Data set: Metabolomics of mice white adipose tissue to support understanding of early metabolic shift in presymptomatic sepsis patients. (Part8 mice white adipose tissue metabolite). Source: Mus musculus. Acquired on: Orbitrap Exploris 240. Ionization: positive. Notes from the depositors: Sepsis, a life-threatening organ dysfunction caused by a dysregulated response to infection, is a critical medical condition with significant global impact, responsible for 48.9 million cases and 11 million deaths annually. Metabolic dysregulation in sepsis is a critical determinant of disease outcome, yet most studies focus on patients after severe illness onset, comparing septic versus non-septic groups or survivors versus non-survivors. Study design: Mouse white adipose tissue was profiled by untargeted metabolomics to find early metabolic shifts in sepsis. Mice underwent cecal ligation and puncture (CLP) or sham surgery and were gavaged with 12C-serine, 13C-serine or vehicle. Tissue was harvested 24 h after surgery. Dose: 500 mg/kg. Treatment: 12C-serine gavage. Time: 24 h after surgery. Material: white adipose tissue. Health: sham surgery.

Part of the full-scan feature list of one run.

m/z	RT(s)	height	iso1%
230.183	535	6.9e4	-
371.101	536	5.8e5	26
298.082	536	4.3e5	-
299.062	536	3.2e5	-
299.079	536	2.5e5	-
411.094	536	2.5e5	-
149.045	536	2.1e5	-
181.071	536	1.7e5	-
163.061	536	1.6e5	-
226.141	536	1.3e5	-
236.072	536	1.2e5	-
413.266	536	8.7e4	-
468.389	536	7.3e4	-
109.065	536	6.5e4	-
499.314	537	9.1e4	-
495.224	537	8.7e4	-
521.327	537	8.4e4	-
251.164	537	8.2e4	-
281.912	537	7.8e4	-
103.075	537	6.9e4	-
335.165	538	1.1e5	-
221.154	538	1.0e5	-
99.044	538	9.5e4	-
150.113	538	9.2e4	-
660.485	538	8.0e4	-
233.211	539	5.4e5	-
181.050	539	4.8e5	-
317.115	539	3.6e5	-
359.290	539	3.2e5	-
207.174	539	1.8e5	-
310.201	539	1.5e5	-
121.028	539	1.2e5	-
392.287	539	7.6e4	-
332.331	539	2.8e5	-
330.210	539	1.7e5	-
324.217	539	9.1e4	-
253.179	539	8.8e4	-
217.143	540	3.2e5	-
258.279	540	1.2e5	-
175.096	540	9.7e4	-
